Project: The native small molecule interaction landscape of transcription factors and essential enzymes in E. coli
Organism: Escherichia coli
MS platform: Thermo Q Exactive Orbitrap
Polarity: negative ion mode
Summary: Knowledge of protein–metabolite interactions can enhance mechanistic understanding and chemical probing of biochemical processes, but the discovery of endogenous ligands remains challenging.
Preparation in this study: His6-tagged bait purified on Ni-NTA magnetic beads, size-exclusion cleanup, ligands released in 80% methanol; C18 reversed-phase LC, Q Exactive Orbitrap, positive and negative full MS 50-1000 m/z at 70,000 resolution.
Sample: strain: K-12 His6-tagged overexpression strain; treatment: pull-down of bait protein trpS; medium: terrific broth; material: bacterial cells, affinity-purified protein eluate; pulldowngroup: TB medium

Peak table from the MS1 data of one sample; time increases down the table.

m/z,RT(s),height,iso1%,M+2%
197.909,11,1.2e4,-,-
196.082,13,1.1e4,-,-
350.870,13,8.5e3,-,-
147.029,14,1.6e4,-,-
297.170,14,1.0e4,-,-
493.806,15,1.1e4,-,-
308.875,15,1.1e4,-,-
453.814,15,1.0e4,-,-
148.039,15,9.5e3,-,-
119.052,15,9.5e3,-,-
131.045,15,8.8e3,-,-
194.833,18,1.6e4,-,-
243.901,18,9.5e3,-,-
233.924,18,9.2e3,-,-
282.947,22,1.8e4,-,-
144.102,22,9.5e3,-,-
134.060,23,1.0e4,-,-
200.136,23,1.0e4,-,-
290.893,24,1.3e4,-,-
171.977,24,1.0e4,-,-
193.050,24,7.8e3,-,-
352.857,27,1.4e4,-,-
348.866,27,1.1e4,-,-
208.934,28,1.4e4,-,-
197.909,28,1.0e4,-,-
149.096,29,1.2e4,-,-
180.066,29,1.1e4,-,-
405.285,29,1.1e4,-,-
196.097,29,1.1e4,-,-
226.181,31,9.4e3,-,-
221.118,32,1.3e4,-,-
311.295,32,1.2e4,-,-
120.080,34,1.1e4,-,-
107.049,36,1.1e4,-,-
134.044,37,3.1e4,-,-
135.080,37,1.3e4,-,-
236.173,38,1.3e4,-,-
274.887,38,1.2e4,-,-
277.144,38,1.1e4,-,-
200.136,38,9.4e3,-,-
251.128,40,1.3e4,-,-
147.044,40,1.1e4,-,-
214.152,41,1.2e4,-,-
311.222,41,1.1e4,-,-
426.774,41,1.1e4,-,-
130.094,41,1.1e4,-,-
265.144,41,1.1e4,-,-
239.201,42,1.3e4,-,-
297.134,42,1.2e4,-,-
170.118,42,1.1e4,-,-
131.045,42,1.1e4,-,-
148.935,42,9.9e3,-,-
336.816,42,9.5e3,-,-
151.987,42,8.8e3,-,-
237.113,43,1.1e4,-,-
161.023,43,1.1e4,-,-
215.146,43,9.2e3,-,-
160.068,43,8.7e3,-,-
146.992,45,1.6e4,-,-
242.903,45,9.3e3,-,-
161.912,46,5.0e4,-,-
196.082,46,1.1e4,-,-
297.170,46,1.0e4,-,-
144.102,47,9.5e3,-,-
171.977,49,1.2e4,-,-
116.893,50,1.7e4,-,-
241.976,51,4.2e4,-,-
313.150,55,1.2e5,-,-
229.035,56,1.2e5,-,-
309.119,56,1.2e5,-,-
173.008,56,1.2e5,-,-
248.973,56,1.2e5,-,-
235.045,56,1.1e5,-,-
181.013,56,1.1e5,-,-
111.007,56,1.1e5,-,-
119.975,56,1.1e5,-,-
105.018,56,1.1e5,-,-
234.913,56,9.5e4,-,-
154.013,56,8.7e4,-,-
209.066,56,5.9e4,-,-
239.032,57,1.2e5,-,-
114.018,57,1.2e5,-,-
243.087,57,1.2e5,-,-
341.145,57,1.1e5,-,-
325.150,57,1.1e5,-,-
169.050,57,1.1e5,-,-
167.034,57,1.1e5,-,-
261.098,57,1.1e5,-,-
228.087,57,1.1e5,-,-
227.055,57,1.1e5,-,-
263.113,57,1.0e5,-,-
166.050,57,1.0e5,-,-
138.055,57,9.8e4,-,-
226.986,57,9.8e4,-,-
241.071,57,9.5e4,-,-
277.093,57,9.4e4,-,-
211.082,57,9.4e4,-,-
369.176,57,9.2e4,-,-
140.034,57,9.0e4,-,-
183.065,57,8.2e4,-,-
154.050,57,8.1e4,-,-
355.161,57,7.5e4,-,-
160.035,57,7.1e4,-,-
289.129,59,1.2e5,-,-
275.113,59,1.1e5,-,-
273.098,59,9.2e4,-,-
139.002,59,8.9e4,-,-
209.045,59,8.4e4,-,-
140.070,59,8.4e4,-,-
229.108,59,7.1e4,-,-
257.103,59,7.0e4,-,-
145.086,60,1.1e5,-,-
335.171,60,1.0e5,-,-
159.102,60,1.0e5,-,-
273.134,60,9.3e4,-,-
295.818,60,9.2e4,-,-
241.997,60,7.2e4,-,-
115.919,61,1.1e5,-,-
165.055,61,1.1e5,-,-
114.935,61,1.1e5,-,-
154.086,61,8.0e4,-,-
333.156,61,6.9e4,-,-
326.930,62,1.2e5,-,-
669.782,62,1.1e5,-,-
400.939,62,1.1e5,-,-
317.160,62,9.3e4,-,-
607.808,62,9.1e4,-,-
440.933,64,1.2e5,-,-
207.138,64,1.2e5,-,-
672.772,64,1.2e5,-,-
704.818,64,1.2e5,-,-
957.710,64,1.1e5,-,-
108.995,66,1.2e5,-,-
857.377,66,1.1e5,-,-
1104.634,67,1.2e5,-,-
628.828,67,1.2e5,-,-
1070.648,67,1.1e5,-,-
705.770,69,1.2e5,-,-
575.803,69,1.1e5,-,-
196.966,70,9.7e4,-,-
199.954,70,9.3e4,-,-
119.052,70,8.6e4,-,-
253.927,70,8.3e4,-,-
230.927,71,1.2e5,-,-
270.920,71,1.2e5,-,-
376.883,71,8.6e4,-,-
305.919,71,7.3e4,-,-
288.887,71,5.5e4,-,-
295.405,73,9.7e4,-,-
189.942,73,9.1e4,-,-
373.884,73,8.8e4,-,-
500.816,73,6.5e4,-,-
454.351,73,6.3e4,-,-
399.883,74,9.6e4,-,-
137.891,74,5.8e4,-,-
135.065,75,9.8e4,-,-
119.034,75,6.7e4,-,-
520.825,75,5.3e4,-,-
225.007,75,5.1e4,-,-
348.888,76,1.2e5,-,-
284.867,76,9.2e4,-,-
132.899,76,8.8e4,-,-
269.958,76,8.1e4,-,-
350.839,76,7.0e4,-,-
489.852,76,6.5e4,-,-
397.362,76,5.4e4,-,-
331.893,76,5.1e4,-,-
394.852,76,4.7e4,-,-
384.875,77,1.2e5,-,-
343.879,77,1.1e5,-,-
156.954,77,4.5e4,-,-
185.970,79,5.3e4,-,-
390.831,81,6.1e4,-,-
244.874,82,9.2e4,-,-
147.029,82,6.3e4,-,-
219.087,82,4.9e4,-,-
456.803,82,3.9e4,-,-
203.055,82,3.9e4,-,-
145.086,86,5.8e4,-,-
116.070,86,4.2e4,-,-
111.019,88,4.8e4,-,-
223.118,88,1.9e4,-,-
178.902,89,1.1e5,-,-
171.019,89,2.7e4,-,-
135.944,89,2.4e4,-,-
212.834,89,2.3e4,-,-
189.039,89,2.3e4,-,-
133.049,91,8.7e4,-,-
245.102,91,6.0e4,-,-
111.007,91,3.7e4,-,-
247.082,91,3.4e4,-,-
259.082,91,2.4e4,-,-
273.098,91,2.3e4,-,-
622.786,91,2.2e4,-,-
228.087,91,2.2e4,-,-
216.087,91,2.1e4,-,-
215.055,91,2.1e4,-,-
167.037,91,2.0e4,-,-
207.050,91,1.9e4,-,-
125.899,92,9.0e4,-,-
